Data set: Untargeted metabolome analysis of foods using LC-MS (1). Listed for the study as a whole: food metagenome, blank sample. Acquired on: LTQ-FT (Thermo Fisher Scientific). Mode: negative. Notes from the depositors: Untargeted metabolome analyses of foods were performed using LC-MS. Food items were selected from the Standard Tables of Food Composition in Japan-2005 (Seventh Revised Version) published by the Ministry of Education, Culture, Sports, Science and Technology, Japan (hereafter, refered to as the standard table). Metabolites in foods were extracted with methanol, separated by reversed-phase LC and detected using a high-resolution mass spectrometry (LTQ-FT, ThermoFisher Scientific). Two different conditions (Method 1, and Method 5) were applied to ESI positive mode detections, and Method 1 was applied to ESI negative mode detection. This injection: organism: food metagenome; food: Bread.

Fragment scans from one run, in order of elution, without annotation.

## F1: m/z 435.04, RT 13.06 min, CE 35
398.99   100
397.05   39
416.29   36
389.09   35
417.12   27
337.07   25
397.67   24
377.17   21
315.32   21
317.08   20
254.83   19
344.21   14
345.21   12
359.06   12
179.17   12
184.96   11
351.05   11
307.17   9

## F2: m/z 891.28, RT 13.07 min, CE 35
855.28   100

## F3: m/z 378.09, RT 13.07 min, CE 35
160.97   100
342.06   93
162.02   67
179.01   62
180.03   36
341.10   32
282.08   27
281.21   25
263.22   14
222.03   13
264.04   13
324.07   12
360.11   10
221.27   8
142.91   7
306.19   5
319.96   5
323.31   4

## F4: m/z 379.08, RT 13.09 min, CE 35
161.02   100
341.11   45
178.98   45
280.89   31
342.16   18
361.11   17
262.83   12
322.97   12
161.96   11
221.07   9
343.24   7
281.87   6
142.99   5
180.03   5
163.01   4
112.90   3
180.99   3
360.16   3

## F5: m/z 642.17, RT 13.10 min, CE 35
324.18   100
606.07   89
426.19   45
408.20   8
366.24   6
587.74   4

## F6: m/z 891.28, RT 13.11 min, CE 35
855.28   100

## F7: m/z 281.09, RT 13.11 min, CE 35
249.10   100
205.07   87
112.88   82
102.90   13
129.04   12
94.93   11
84.97   10
237.06   8
130.87   8
156.88   7
263.17   6
187.05   5
86.88   5
139.01   5
126.90   5
231.14   4
188.89   3
162.99   3

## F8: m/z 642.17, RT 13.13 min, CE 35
324.16   100
606.05   77
426.14   36
587.84   6
408.25   4
366.17   4
354.06   2

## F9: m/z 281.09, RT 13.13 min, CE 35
249.01   100
113.01   77
205.08   72
102.90   15
94.90   11
84.93   9
263.09   9
128.90   7
156.99   7
130.90   6
237.10   6
87.02   4
138.92   4
162.86   4
99.01   4
187.08   3
245.16   3
169.07   3

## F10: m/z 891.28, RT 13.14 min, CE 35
855.26   100

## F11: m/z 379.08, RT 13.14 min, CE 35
161.02   100
340.99   45
280.88   41
178.94   38
322.88   16
262.95   13
221.12   10
361.17   10
342.25   10
281.94   9
162.02   6
142.92   6
343.30   5
323.83   4
217.11   3
324.90   3
162.98   2
275.11   2

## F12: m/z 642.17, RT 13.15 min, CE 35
324.12   100
606.07   77
426.14   41
608.14   21
607.03   11
325.11   8
326.21   7
408.21   6
366.26   5
587.80   4
428.23   4
427.16   3
354.09   2

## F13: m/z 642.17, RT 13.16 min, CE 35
324.11   100
606.01   83
426.21   41
408.27   7
366.25   5
587.89   4

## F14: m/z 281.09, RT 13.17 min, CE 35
249.06   100
205.01   95
112.97   80
94.93   12
102.98   11
263.09   10
84.97   10
86.88   9
128.93   8
187.04   8
130.83   7
231.11   6
139.00   6
237.06   5
156.89   4
160.88   4
126.99   3
188.98   3

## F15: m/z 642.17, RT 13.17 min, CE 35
324.18   100
606.04   74
426.12   45
607.07   20
608.12   15
325.17   12
408.15   7
326.15   6
366.15   5
427.18   5
587.94   5
428.23   4
354.06   4

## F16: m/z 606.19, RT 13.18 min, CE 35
324.16   100
426.16   52
366.16   25
408.26   9
587.97   9
390.13   6
192.08   6
282.23   3
354.09   3
281.34   2

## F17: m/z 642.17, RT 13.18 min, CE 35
607.03   100
325.27   51
324.22   49
427.12   31
426.07   14
409.22   4
589.16   4
588.48   4
367.28   3
585.26   3

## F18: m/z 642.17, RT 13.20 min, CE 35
324.14   100
606.03   71
426.10   35
607.12   23
325.18   17
608.02   14
427.15   8
408.19   6
366.18   5
428.24   5
326.17   4
587.95   4
192.17   3
354.13   3

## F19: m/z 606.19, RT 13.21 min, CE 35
324.20   100
426.22   44
366.17   19
408.16   12
587.94   8
390.23   7
192.00   5
281.06   3
282.08   3

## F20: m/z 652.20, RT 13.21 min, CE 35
633.97   100
615.84   39
562.33   31
592.44   29
622.09   21
606.08   20
485.53   20
577.88   19
499.37   17
381.29   16
281.41   15
368.03   15
363.73   14
309.03   14
339.15   13
439.02   13
330.30   11
584.56   10

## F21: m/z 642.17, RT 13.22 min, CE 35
607.10   100
324.13   69
325.23   62
427.23   33
606.22   25
426.19   17
588.70   5
339.18   4
367.29   3
424.98   2
585.15   2
409.14   2
281.11   2

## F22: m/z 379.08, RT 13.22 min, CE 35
161.05   100
341.03   51
280.93   44
178.99   43
275.13   20
342.09   19
262.85   16
361.04   16
161.96   15
343.14   13
322.87   13
221.16   11
281.93   6
180.02   6
324.03   5
142.98   4
360.10   3
264.03   3

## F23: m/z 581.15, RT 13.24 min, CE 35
485.00   100
425.07   82
467.03   74
545.04   28
341.02   17
382.97   16
178.97   15
443.12   12
407.20   7
281.02   5
238.83   5
322.86   4
262.89   4
304.78   3
203.02   3
503.12   2

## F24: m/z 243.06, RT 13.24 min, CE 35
153.01   100
183.04   21
140.03   2

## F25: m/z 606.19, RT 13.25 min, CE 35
324.16   100
426.18   50
366.27   21
408.20   16
192.15   8
390.19   4
587.72   4
282.13   3
354.13   2
570.05   2
588.41   2

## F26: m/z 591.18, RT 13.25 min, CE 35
545.05   100
544.42   12
485.09   9
340.90   6
555.04   4
429.05   4
526.89   2

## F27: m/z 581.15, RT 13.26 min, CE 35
485.03   100
425.11   100
467.04   80
485.97   65
468.09   39
426.11   34
341.01   30
383.04   22
545.07   22
178.89   19
547.19   19
546.01   19
443.16   19
469.11   12
383.92   11
484.40   11
342.05   11
427.12   9

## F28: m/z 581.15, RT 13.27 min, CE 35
485.06   100
425.17   94
467.13   75
545.02   25
341.11   20
178.97   17
383.02   16
443.01   12
281.07   6
407.10   6
263.01   6
323.00   5
238.95   5
304.94   3
203.09   2

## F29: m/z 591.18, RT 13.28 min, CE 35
544.99   100
485.01   16
537.66   5
248.05   5
545.60   5
464.86   4
555.01   4
305.05   3
425.10   3
443.06   3
572.93   3
341.07   2
432.21   2
553.15   2

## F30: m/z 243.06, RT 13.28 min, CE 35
152.95   100
183.03   17
139.95   2

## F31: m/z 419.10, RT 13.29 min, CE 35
161.07   100
179.02   98
304.97   69
383.00   41
142.96   28
322.83   25
262.95   22
221.01   21
245.06   15
203.13   15
238.99   10
238.33   8
280.93   4
321.19   3
313.18   3
243.06   3
342.25   2
190.99   2

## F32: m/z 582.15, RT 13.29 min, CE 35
484.98   100
425.10   72
467.05   62
545.02   33
341.04   24
383.02   16
486.08   13
178.98   12
468.17   11
443.09   10
426.07   8
280.98   6
546.00   5
407.08   5
238.93   5
322.87   5
263.08   5
304.95   4

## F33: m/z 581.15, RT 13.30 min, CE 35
485.10   100
425.14   92
467.13   85
544.95   29
341.04   21
383.12   16
178.93   15
443.10   13
484.47   8
407.32   7
281.08   6
238.81   4
305.00   4
262.97   4
322.96   3
202.99   2

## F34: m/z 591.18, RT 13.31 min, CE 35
544.95   100
484.95   10
555.05   5
552.97   5
341.06   4
573.12   3
346.11   3
425.08   3

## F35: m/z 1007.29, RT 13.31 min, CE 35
971.27   100

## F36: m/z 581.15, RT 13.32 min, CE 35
484.98   100
425.11   65
467.07   58
544.98   36
341.07   23
179.01   16
383.00   15
486.07   12
443.05   10
426.14   10
546.10   8
468.15   8
304.99   4
407.19   4
238.99   4
262.90   4
322.88   3
280.98   3

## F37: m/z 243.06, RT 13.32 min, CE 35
152.92   100
183.05   20

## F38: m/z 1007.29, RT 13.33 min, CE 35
971.28   100

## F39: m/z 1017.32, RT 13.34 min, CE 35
545.32   100
323.25   67
972.79   54
587.69   43
827.04   31

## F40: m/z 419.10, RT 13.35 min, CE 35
178.98   100
161.06   63
257.29   39
238.78   24
383.15   23
221.05   21
142.84   20
322.96   20
304.96   18
401.39   16
202.94   11
381.20   10
375.09   10
280.86   8
262.68   8
330.79   7
359.54   6
287.38   6

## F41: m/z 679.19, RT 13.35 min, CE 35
545.34   100
547.00   91
634.65   78
635.35   77
591.45   62
578.22   58
661.39   55
643.41   51
427.12   46
660.47   40
350.34   39
516.52   39
475.05   38
443.19   36
504.88   34
483.45   32
235.21   31
309.18   29

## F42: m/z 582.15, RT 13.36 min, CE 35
485.01   100
425.09   64
467.01   54
545.02   53
341.00   21
179.06   19
383.06   15
486.11   15
426.05   13
468.00   13
401.20   11
443.10   9
280.99   9
262.98   8
322.75   6
238.80   5
545.95   5
304.90   4

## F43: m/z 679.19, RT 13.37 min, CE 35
572.51   100
615.14   79
640.98   75
522.72   70
599.17   55
351.15   55
546.24   54
544.72   52
337.09   50
441.15   41
635.50   40
581.13   40
424.01   37
294.98   35
396.11   34
467.20   32
464.37   30
591.33   29

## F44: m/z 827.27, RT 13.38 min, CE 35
809.05   100
281.15   61
544.08   51
796.57   50
322.97   48
797.39   47
646.48   36
629.17   36
773.57   34
383.33   29
613.33   25
545.06   24
791.46   23
729.33   22
503.27   22
524.83   19
752.49   18
736.78   15

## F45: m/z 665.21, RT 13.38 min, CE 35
629.14   100
646.58   32
442.86   28
545.09   28
502.77   22
383.19   22
475.34   22
553.12   18
424.65   15
627.01   15
513.83   14
587.21   14
485.00   14
567.46   12
457.15   10
574.19   10
337.19   9
413.32   8

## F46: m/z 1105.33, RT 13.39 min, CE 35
1085.76   100
1003.12   84
1025.20   37
737.86   16
619.23   15
1040.61   11

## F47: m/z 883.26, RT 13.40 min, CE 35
757.42   100
350.33   61
853.90   57
641.14   52
793.04   47
351.25   43
415.99   43
612.68   39
747.84   34
865.46   29
644.01   28
451.16   27
838.39   26
821.48   26
400.39   25
440.99   24
849.57   24
600.01   24

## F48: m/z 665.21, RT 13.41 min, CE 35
629.19   100
340.96   76
457.14   76
648.30   70
620.46   62
443.16   57
587.48   56
397.09   50
567.29   48
635.03   46
514.40   38
634.41   36
503.16   33
356.97   30
573.43   27
465.43   25
367.08   25
549.03   25

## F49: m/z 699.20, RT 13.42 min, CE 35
507.12   100
681.33   72
668.50   68
587.18   57
597.55   53
680.44   53
601.17   51
482.21   50
458.17   41
654.46   39
388.23   38
490.31   36
505.78   36
499.84   34
561.59   32
609.19   31
584.46   30
365.32   28

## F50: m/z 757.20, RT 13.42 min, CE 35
473.84   100
727.50   92
721.24   46
712.38   43
225.02   36
713.22   27
472.94   24
739.18   23
594.36   18
234.17   14
580.00   14
697.66   12
595.53   12
685.63   12
222.04   11
656.37   11
313.33   10
577.12   10

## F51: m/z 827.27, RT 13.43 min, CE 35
796.82   100
809.50   85
582.49   72
613.50   67
612.47   54
428.65   53
665.54   51
782.64   47
549.30   40
789.09   39
583.42   39
526.68   28
791.10   28
511.25   23
448.77   23
514.11   21
367.23   20
646.55   20

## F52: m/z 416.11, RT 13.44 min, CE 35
241.04   100
307.15   97
325.18   75
283.28   73
290.04   68
210.57   68
397.33   65
145.44   48
401.35   46
372.13   42
300.28   37
245.92   37
318.19   34
381.32   32
265.30   31
309.94   28
304.25   24
195.33   22

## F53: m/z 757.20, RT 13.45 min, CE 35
727.46   100
577.51   24
739.48   20
587.10   16
660.57   12
480.35   7
609.89   7
473.80   6
399.80   4
413.27   3
724.29   3
595.14   2

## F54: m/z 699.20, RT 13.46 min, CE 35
681.38   100
415.80   71
663.26   57
597.52   49
680.43   27
609.11   26
357.18   23
481.93   22
507.11   22
344.22   22
431.17   19
368.23   18
654.29   18
528.09   17
479.13   16
655.42   16
329.03   16
342.89   15

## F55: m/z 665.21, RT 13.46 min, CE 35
629.19   100
341.04   78
627.30   74
634.60   36
503.01   32
323.14   29
425.12   28
383.06   25
382.19   21
635.35   20
626.62   15
561.37   12
621.22   11
620.41   10
281.32   10
449.06   10
427.45   10
576.54   9

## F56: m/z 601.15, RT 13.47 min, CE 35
317.99   100
282.09   97
565.13   53
564.39   5

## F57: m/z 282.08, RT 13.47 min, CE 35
149.97   100
132.92   4

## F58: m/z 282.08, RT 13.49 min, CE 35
149.95   100
133.04   4

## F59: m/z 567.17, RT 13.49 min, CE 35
531.24   100

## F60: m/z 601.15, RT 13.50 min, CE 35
318.00   100
282.16   78
565.08   51
583.09   3
